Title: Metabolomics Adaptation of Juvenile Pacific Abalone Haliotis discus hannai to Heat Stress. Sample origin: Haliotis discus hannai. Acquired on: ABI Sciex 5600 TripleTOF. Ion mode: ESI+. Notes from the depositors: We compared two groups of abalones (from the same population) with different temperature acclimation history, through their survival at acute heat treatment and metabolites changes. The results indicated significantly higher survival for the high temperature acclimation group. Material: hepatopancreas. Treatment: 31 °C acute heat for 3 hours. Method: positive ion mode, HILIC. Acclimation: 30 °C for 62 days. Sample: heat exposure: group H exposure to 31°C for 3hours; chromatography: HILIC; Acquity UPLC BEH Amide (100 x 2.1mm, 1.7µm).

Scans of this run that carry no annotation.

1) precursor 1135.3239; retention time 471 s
m/z        abundance
125.061    33
130.086    33
184.069    33
188.085    33
317.140    67
331.135    29
372.236    29
765.199    33
941.306    33
978.829    67
979.080    33
979.607    33
1035.226   33
1038.362   33
1055.435   29
1062.244   29
1063.036   29
1067.095   29
1067.760   29
1069.474   29
1070.002   29
1071.419   29
1072.155   33
1082.246   33
1082.482   33
1082.759   33
1117.022   33
1117.163   67
1117.351   100
1117.459   100
1117.661   67
1117.915   33
1118.060   33
1118.239   33
1118.996   33
1131.979   33

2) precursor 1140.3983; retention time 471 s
m/z        abundance
811.315    50
901.363    50
978.851    50
1036.248   50
1038.529   43
1044.293   43
1046.933   43
1050.802   43
1051.448   43
1051.731   43
1060.495   100
1070.196   43
1071.327   50
1072.643   43
1074.867   43
1076.535   43
1077.776   43
1077.886   50
1081.008   43
1086.939   50
1117.421   100
1117.525   50
1117.652   50
1117.910   100
1118.173   50
1123.263   50
1129.484   50
1131.487   50
1131.989   50
1134.822   50
1135.177   50
1135.281   50
1135.490   100
1135.618   50
1135.859   100
1135.964   50

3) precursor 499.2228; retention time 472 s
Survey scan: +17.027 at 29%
m/z        abundance
70.067     67
112.094    67
137.046    33
173.144    100
202.061    33
210.157    33
217.132    67
224.133    33
227.171    33
241.050    33
241.162    33
242.142    33
249.051    33
337.234    67
344.308    29
346.054    29
349.154    29
352.101    29
353.069    29
354.264    33
355.214    33
359.280    29
362.998    29
366.142    29
367.216    29
368.205    29
370.176    33
372.215    33
436.346    100
437.227    33
453.334    67
454.346    100
455.164    33
464.245    33
481.118    33
481.291    67

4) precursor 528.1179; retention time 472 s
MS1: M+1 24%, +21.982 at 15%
m/z        abundance
60.044     10
69.039     5
71.015     5
96.046     19
97.031     14
113.024    26
140.040    14
141.019    35
158.050    24
159.034    24
174.118    10
176.054    100
187.017    10
194.068    34
200.039    5
201.044    5
204.050    19
205.043    5
206.048    5
214.064    5
215.064    5
217.070    5
218.065    10
236.069    5
242.079    5
254.072    5
258.066    5
270.054    10
271.043    5
272.092    5
298.052    14
334.077    14
362.072    14
474.094    10
492.098    14
510.093    14

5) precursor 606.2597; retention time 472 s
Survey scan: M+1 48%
m/z        abundance
88.080     33
97.030     33
102.094    33
128.052    33
130.087    33
176.056    100
193.034    33
222.084    67
257.107    67
316.067    33
318.122    33
349.143    33
355.135    67
360.104    33
386.156    29
389.172    29
391.179    29
394.242    29
437.341    29
444.150    33
449.122    33
465.681    33
474.076    33
492.101    33
498.148    33
499.187    33
509.227    33
516.189    33
517.202    33
528.118    67
539.188    33
542.198    100
547.156    33
554.200    33
562.181    33
588.205    33

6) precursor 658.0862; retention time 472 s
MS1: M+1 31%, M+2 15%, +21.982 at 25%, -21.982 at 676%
m/z        abundance
130.087    26
204.090    13
224.093    13
226.020    26
266.018    13
270.151    13
284.040    39
288.023    13
302.051    13
313.024    13
324.037    39
355.084    13
357.046    13
366.099    13
375.056    100
380.067    13
464.036    13
464.211    13
470.058    13
478.099    13
488.063    13
491.054    13
493.058    13
497.048    13
515.072    65
520.092    13
542.083    26
564.029    13
582.069    26
600.077    26
600.225    13
604.039    13
622.068    13
635.175    13
636.086    13
640.061    65

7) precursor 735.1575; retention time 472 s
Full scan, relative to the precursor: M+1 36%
m/z        abundance
71.051     40
138.056    17
145.051    17
178.072    17
181.009    17
204.090    20
226.013    40
288.014    20
324.016    20
372.231    20
375.053    40
510.144    20
515.053    40
573.762    17
575.723    17
580.226    17
583.745    17
585.267    17
587.275    17
590.275    17
595.291    17
597.148    17
597.663    17
598.188    17
604.256    20
613.911    17
615.375    17
625.332    17
640.068    40
657.748    20
658.076    100
658.289    40
673.129    20
691.341    40
717.139    20
729.338    20

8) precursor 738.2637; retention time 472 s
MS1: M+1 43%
m/z        abundance
138.058    12
154.048    12
184.054    12
202.067    24
204.088    12
220.091    100
307.096    12
382.127    68
392.163    12
400.143    36
447.164    12
517.183    12
528.222    10
535.218    10
536.102    10
542.191    10
543.203    10
544.743    10
546.108    10
548.172    10
550.798    10
558.184    24
560.207    10
562.178    12
576.225    10
577.005    10
577.488    10
578.958    10
597.828    10
599.272    10
600.783    10
677.987    12
720.288    24
735.156    36
735.343    24
738.264    60

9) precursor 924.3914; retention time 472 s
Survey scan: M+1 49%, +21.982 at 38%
m/z        abundance
136.067    50
186.073    43
188.095    100
204.096    100
220.078    50
234.104    50
248.127    50
319.150    50
400.143    50
410.153    50
451.194    50
558.177    50
625.747    50
638.306    50
652.181    50
671.278    50
675.256    50
703.230    50
716.353    50
737.803    50
738.326    100
738.681    50
738.788    50
739.785    43
750.110    43
750.341    43
757.324    50
761.239    43
762.833    43
773.384    43
776.149    43
817.339    50
844.841    50
871.355    50
906.268    50
918.740    50

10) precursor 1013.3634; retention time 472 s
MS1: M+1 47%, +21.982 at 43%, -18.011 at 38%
m/z        abundance
204.090    15
231.074    7
249.113    15
288.157    7
369.174    7
411.161    15
462.161    7
552.171    7
601.241    7
672.214    7
696.327    7
735.232    7
735.339    7
738.016    7
738.245    7
765.257    7
817.881    7
818.303    6
818.444    6
818.870    6
821.365    6
851.291    7
871.338    7
924.055    7
924.260    7
924.409    22
924.772    7
933.459    7
947.365    7
964.396    7
964.798    7
978.425    7
983.429    7
995.284    7
996.313    7
1013.364   100

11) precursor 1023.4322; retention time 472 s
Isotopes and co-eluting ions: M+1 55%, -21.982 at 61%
m/z        abundance
102.089    20
311.100    20
411.156    20
509.256    20
630.230    20
648.200    20
738.333    20
780.277    40
814.268    20
819.361    40
825.309    20
859.239    17
860.887    17
864.028    17
866.785    17
868.329    17
874.431    17
874.884    17
878.991    17
880.600    17
881.376    17
882.386    17
904.315    80
924.358    20
926.307    20
1005.373   100
1005.952   40
1013.002   20
1013.217   20
1013.342   60
1013.472   80
1013.722   20
1013.928   20
1014.349   20
1014.492   20
1020.207   20

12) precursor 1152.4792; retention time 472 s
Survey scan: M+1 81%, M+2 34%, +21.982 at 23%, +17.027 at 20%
m/z        abundance
130.087    100
188.097    7
204.066    7
660.364    7
738.364    7
881.677    13
904.327    13
924.691    7
935.388    6
941.445    6
947.733    7
948.746    6
950.547    6
951.436    6
958.971    6
959.101    6
981.161    6
983.724    6
988.340    6
989.989    6
993.795    6
994.778    6
995.851    6
998.185    6
1001.291   6
1005.386   13
1013.534   13
1014.881   7
1023.410   49
1023.562   7
1023.828   13
1033.419   13
1108.435   7
1125.667   7
1134.473   26
1152.468   51

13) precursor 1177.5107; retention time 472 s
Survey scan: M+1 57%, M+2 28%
m/z        abundance
102.099    67
130.092    33
516.135    33
528.199    33
606.206    33
636.334    33
661.202    33
924.413    33
974.293    29
978.429    29
979.023    29
981.857    29
987.267    29
993.516    29
998.310    29
999.362    29
1005.351   33
1012.957   29
1013.772   33
1015.128   33
1020.104   29
1023.234   29
1023.441   29
1023.765   29
1033.369   33
1036.271   29
1040.242   29
1040.387   29
1040.750   29
1097.421   33
1098.292   33
1134.439   100
1152.220   33
1152.449   100
1152.849   33
1152.950   33

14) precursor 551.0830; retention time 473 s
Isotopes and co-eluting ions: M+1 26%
m/z        abundance
86.100     4
100.080    4
184.969    10
217.027    8
241.026    4
331.053    4
357.039    19
375.037    4
393.060    4
417.058    10
435.073    12
492.066    4
515.060    4
533.068    66
551.085    100

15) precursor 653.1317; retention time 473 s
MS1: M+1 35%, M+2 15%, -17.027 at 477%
m/z        abundance
95.048     6
102.091    9
126.024    6
204.036    12
248.036    6
266.032    12
284.042    50
302.051    15
312.038    6
424.061    6
442.059    9
460.076    9
470.058    20
478.081    17
484.066    6
486.028    6
488.069    24
502.064    6
520.092    9
564.072    9
582.066    69
598.230    6
600.084    100
618.090    32
636.093    61
651.227    6

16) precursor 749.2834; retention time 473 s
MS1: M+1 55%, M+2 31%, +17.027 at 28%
m/z        abundance
145.049    20
163.055    40
184.073    100
200.101    20
204.086    20
218.107    10
261.116    10
325.113    20
355.074    10
366.132    20
369.139    50
380.157    10
429.073    40
487.157    10
510.201    10
552.260    9
562.232    9
563.285    9
565.298    9
565.759    9
567.020    9
568.229    9
569.113    9
572.228    10
587.142    10
594.243    9
600.266    9
601.203    9
603.310    9
637.231    10
684.262    20
684.787    10
688.488    10
717.353    10
731.142    10
731.252    10

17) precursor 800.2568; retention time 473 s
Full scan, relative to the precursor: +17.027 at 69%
m/z        abundance
184.075    75
204.086    50
218.100    50
309.118    50
325.118    25
369.122    25
565.181    25
572.208    25
606.154    50
624.184    25
625.206    21
625.761    21
632.808    21
636.110    25
660.671    25
662.652    21
667.784    21
668.176    21
670.812    21
672.356    21
672.546    21
673.545    21
675.103    21
679.422    21
682.337    21
743.363    25
749.279    100
749.614    25
749.845    25
756.165    25
756.288    25
778.285    50
782.249    25
782.414    25
797.327    50
800.266    75

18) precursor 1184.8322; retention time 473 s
m/z        abundance
255.137    20
273.134    20
291.151    20
490.185    40
578.204    20
604.243    20
651.797    60
652.292    40
658.062    20
707.295    100
708.300    40
725.275    40
726.271    20
784.353    20
800.056    20
807.897    20
812.109    17
815.853    20
816.110    20
816.267    60
816.387    20
816.825    20
817.423    17
818.714    17
832.916    17
835.879    17
836.981    17
845.091    17
847.323    17
902.486    17
906.239    17
907.347    17
924.371    20
941.932    20
1015.294   20
1130.491   20

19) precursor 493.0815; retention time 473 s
m/z        abundance
110.057    50
172.108    50
184.077    100
281.139    50
293.101    50
299.108    43
300.032    50
308.190    43
329.123    43
330.113    43
332.156    43
335.147    43
338.148    43
339.187    43
341.012    43
341.676    43
344.156    43
344.678    43
347.153    43
354.124    43
354.227    43
357.211    43
360.243    43
361.123    43
364.056    43
366.185    43
368.092    43
369.690    43
373.034    43
373.303    43
379.267    43
382.044    43
412.139    50
429.149    100
448.247    50
475.193    50

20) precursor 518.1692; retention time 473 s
m/z        abundance
84.046     33
100.108    33
129.103    67
136.061    33
162.079    100
177.045    33
271.115    33
298.127    33
317.127    33
327.209    33
330.049    33
337.223    29
343.200    29
346.114    29
354.092    33
368.008    29
369.198    29
373.197    29
378.200    29
380.157    33
382.110    29
390.157    29
396.254    29
399.126    29
402.215    29
411.167    29
414.156    29
418.853    29
429.154    33
454.247    33
458.070    29
458.251    29
473.238    29
493.295    67
500.233    33
501.267    33

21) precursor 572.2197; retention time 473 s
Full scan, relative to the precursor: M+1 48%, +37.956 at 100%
m/z        abundance
70.063     12
84.084     12
118.083    24
184.075    100
199.086    12
214.107    12
232.077    12
250.101    24
251.104    12
311.105    12
358.165    12
369.136    12
379.193    10
382.162    10
385.174    10
387.148    10
392.169    10
398.172    10
402.993    10
406.467    10
414.133    10
420.209    10
423.233    10
423.748    10
424.318    10
425.233    10
426.202    12
430.220    10
435.149    10
440.320    10
443.162    12
536.304    12
537.349    24
554.058    12
554.200    24
555.252    12

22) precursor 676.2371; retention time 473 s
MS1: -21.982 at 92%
m/z        abundance
184.077    50
186.077    50
233.110    50
251.126    50
284.151    100
316.110    50
355.116    50
367.178    50
427.154    100
466.242    43
468.229    43
471.198    43
473.256    43
479.679    43
489.228    50
493.067    43
496.115    43
498.176    43
501.198    43
507.295    43
509.249    43
509.760    43
512.171    43
519.224    43
524.430    43
526.731    43
528.322    43
532.318    43
535.205    43
546.187    43
554.395    43
555.401    43
572.275    100
572.766    50
658.123    50
659.093    50

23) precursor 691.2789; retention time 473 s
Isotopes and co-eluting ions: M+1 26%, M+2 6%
m/z        abundance
184.075    100
369.139    19

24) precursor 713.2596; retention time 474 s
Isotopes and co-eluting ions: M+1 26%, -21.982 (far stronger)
m/z        abundance
184.073    53
369.136    9
530.190    11
654.192    21
691.271    100
713.249    76

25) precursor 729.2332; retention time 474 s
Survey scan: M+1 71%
m/z        abundance
204.088    5
310.154    5
351.142    5
407.159    5
530.177    5
536.193    5
546.151    5
553.129    10
559.323    4
566.678    4
570.237    4
575.207    4
576.897    4
580.737    4
582.201    5
583.185    4
590.019    4
599.829    4
610.994    4
618.250    4
619.247    4
620.968    4
621.676    4
625.308    4
627.161    4
628.879    4
631.529    4
654.181    20
670.157    15
685.372    5
711.081    5
712.499    10
713.125    5
713.249    100
713.377    10
713.714    5

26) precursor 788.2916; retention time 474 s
m/z        abundance
184.077    33
204.090    33
327.125    33
393.074    33
429.082    33
438.188    33
524.150    33
550.227    33
576.300    29
577.795    29
585.985    29
589.064    29
591.129    29
593.835    29
594.287    29
598.666    29
601.206    29
605.296    29
610.233    33
612.147    29
614.193    29
620.289    29
626.774    29
630.724    29
670.139    33
726.278    33
728.059    33
729.114    33
729.254    67
729.391    100
729.600    33
729.869    67
744.317    33
753.234    33
770.241    33
779.218    33

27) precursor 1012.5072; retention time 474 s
m/z        abundance
70.067     33
227.107    29
246.191    29
443.256    33
598.316    33
748.629    33
770.276    33
773.321    29
774.052    29
775.245    29
776.008    29
777.214    29
778.904    29
779.237    29
787.789    33
787.899    33
788.085    33
788.254    67
788.376    100
788.649    33
788.882    33
789.091    29
789.426    29
789.924    29
791.880    29
797.267    29
802.299    29
804.629    29
807.194    29
809.355    29
830.415    29
832.251    29
832.851    29
852.390    33
994.313    33
995.164    33

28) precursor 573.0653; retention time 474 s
m/z        abundance
102.091    100
184.069    100
185.075    33
195.026    33
251.095    33
254.090    33
298.059    67
311.088    33
379.026    33
389.158    33
397.040    29
399.129    29
408.211    29
409.075    33
415.031    29
422.701    29
425.129    29
427.101    33
430.098    29
432.213    29
439.006    33
441.179    29
448.178    29
452.182    29
453.145    29
457.066    29
474.241    33
516.224    33
529.301    33
538.105    33
544.234    33
547.212    67
555.199    33
556.107    33
556.276    33
556.415    33

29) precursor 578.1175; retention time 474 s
m/z        abundance
85.085     33
86.099     33
100.116    29
102.094    67
130.090    33
147.068    33
169.975    33
188.089    33
220.072    33
275.116    33
301.082    33
309.148    33
312.110    33
320.034    67
330.115    100
331.127    67
355.105    33
369.147    33
370.108    33
402.150    29
407.136    33
444.248    29
449.086    67
453.459    29
456.195    29
457.250    29
469.156    29
475.202    29
482.216    29
482.947    29
542.217    67
560.097    67
560.260    33
561.405    33
573.166    33
573.304    33

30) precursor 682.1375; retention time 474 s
m/z        abundance
85.030     100
97.030     50
145.049    100
161.043    50
162.073    100
163.068    50
182.090    100
185.054    50
196.082    100
201.066    50
295.138    100
305.084    100
306.158    50
325.105    100
427.220    50
449.095    50
467.116    50
500.185    43
501.185    43
502.199    43
504.516    43
513.692    43
516.144    43
516.722    43
529.155    43
532.526    43
534.268    43
535.240    43
536.795    43
577.751    50
578.210    50
578.322    50
620.289    50
664.131    50
664.338    50
673.026    50

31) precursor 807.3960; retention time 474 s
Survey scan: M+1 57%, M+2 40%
m/z        abundance
84.047     33
101.069    33
102.096    33
204.086    67
211.105    33
218.042    33
229.121    33
303.119    33
319.150    33
410.193    33
413.129    33
458.275    67
504.144    33
525.167    33
530.187    33
542.204    33
575.177    33
593.205    33
609.251    33
610.254    33
613.271    33
631.292    33
645.216    67
661.324    100
664.689    29
665.265    29
667.304    29
668.299    29
681.863    33
682.303    67
702.228    33
726.252    33
771.329    33
789.288    67
798.859    33
801.216    33

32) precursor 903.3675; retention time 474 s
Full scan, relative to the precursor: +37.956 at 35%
m/z        abundance
103.091    33
189.085    33
204.082    33
213.084    33
393.191    67
442.177    33
539.227    33
613.215    33
638.270    33
645.241    33
659.266    29
661.328    33
669.280    29
677.397    29
680.719    29
685.313    29
686.914    29
689.834    29
693.038    29
718.339    29
721.050    33
727.775    33
739.345    29
748.063    29
755.307    29
786.763    33
806.930    67
807.357    100
807.737    67
868.250    33
876.252    33
881.301    33
881.897    33
885.716    33
894.222    33
897.422    33

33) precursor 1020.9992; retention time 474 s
m/z        abundance
187.071    50
204.088    50
405.148    50
520.178    50
685.195    50
782.657    43
786.346    43
786.771    50
792.323    43
795.280    43
798.839    43
800.286    43
806.332    43
806.439    43
807.361    50
807.693    50
824.190    50
825.320    43
826.051    43
827.805    43
833.849    50
836.334    43
841.295    43
844.355    43
851.315    43
852.303    43
852.808    43
854.393    43
902.924    50
903.106    50
903.321    100
903.478    100
903.748    50
903.921    50
970.204    50
1012.460   50

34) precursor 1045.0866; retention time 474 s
m/z        abundance
319.138    50
376.170    50
446.172    50
661.259    50
663.255    50
689.188    50
802.302    50
841.360    43
847.715    43
858.736    50
865.341    43
868.254    43
871.715    43
872.537    43
874.397    43
874.680    43
882.323    43
903.364    100
918.032    43
924.281    43
925.135    43
925.268    43
926.110    43
926.294    43
931.468    43
947.205    50
1012.890   50
1015.463   100
1020.467   50
1020.857   50
1020.974   50
1021.086   50
1021.288   50
1021.405   100
1027.117   50
1027.977   50

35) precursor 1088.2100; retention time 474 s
m/z        abundance
204.084    50
211.109    50
253.076    50
330.136    75
348.141    75
369.098    25
469.187    50
487.190    25
588.235    25
589.180    25
606.188    25
642.748    25
741.310    25
794.353    25
816.314    75
834.279    25
898.302    25
899.431    21
901.818    21
903.026    25
942.130    25
946.271    25
1000.295   25
1021.472   25
1021.598   25
1039.467   25
1044.411   25
1044.752   25
1044.992   50
1045.138   50
1045.360   100
1045.860   25
1053.263   25
1071.317   25
1074.410   25
1079.931   25

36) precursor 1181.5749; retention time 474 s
m/z        abundance
348.125    33
816.294    33
903.275    33
992.315    29
994.344    29
1001.442   29
1005.421   67
1006.411   29
1008.998   29
1009.494   29
1009.994   29
1012.094   29
1014.460   29
1015.150   29
1015.458   29
1017.389   29
1019.955   29
1020.399   29
1020.754   33
1020.880   33
1024.358   29
1028.495   29
1033.373   29
1035.380   33
1038.814   29
1045.142   67
1046.106   29
1046.806   29
1049.485   29
1070.241   33
1087.875   33
1088.009   33
1088.204   33
1088.464   67
1088.964   33
1163.475   100

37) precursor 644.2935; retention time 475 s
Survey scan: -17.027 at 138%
m/z        abundance
70.069     11
102.091    44
177.038    22
186.080    11
195.077    11
199.082    11
203.107    11
204.088    22
221.111    22
231.039    44
235.021    11
257.100    11
275.114    11
288.066    11
308.091    11
311.090    11
355.079    100
381.078    11
389.161    11
409.092    44
466.096    22
470.177    11
484.115    70
494.207    22
498.185    11
538.118    54
550.066    11
576.208    11
595.143    33
596.145    22
599.254    22
599.374    11
600.218    11
613.173    64
613.305    11
622.226    11

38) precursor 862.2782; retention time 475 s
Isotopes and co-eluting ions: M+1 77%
m/z        abundance
689.199    100

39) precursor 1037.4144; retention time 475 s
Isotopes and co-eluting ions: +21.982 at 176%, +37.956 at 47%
m/z        abundance
184.073    50
204.086    50
323.141    50
350.139    50
407.145    50
509.148    25
512.152    25
542.223    25
553.221    100
609.251    25
644.259    25
651.219    25
653.272    25
715.254    50
808.384    21
813.855    21
814.909    21
816.278    21
818.267    21
821.232    21
825.381    25
844.379    25
861.843    25
862.079    25
862.240    100
862.409    25
862.665    25
862.875    25
863.300    25
877.283    25
891.362    25
918.373    25
978.442    25
1003.430   25
1019.340   25
1028.288   25

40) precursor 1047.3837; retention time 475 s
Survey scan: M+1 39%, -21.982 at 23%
m/z        abundance
204.092    2
350.134    2
379.185    2
421.148    2
553.204    2
601.182    4
633.196    2
637.209    4
651.237    2
690.192    2
765.175    2
799.280    2
817.282    5
824.388    2
861.889    2
862.079    2
862.376    2
872.242    2
875.070    2
875.736    2
877.325    2
881.171    2
901.337    2
915.909    2
994.179    2
1012.357   2
1029.333   2
1030.339   4
1031.797   2
1036.944   2
1037.451   5
1037.709   2
1037.927   2
1038.855   2
1044.138   2
1047.374   100
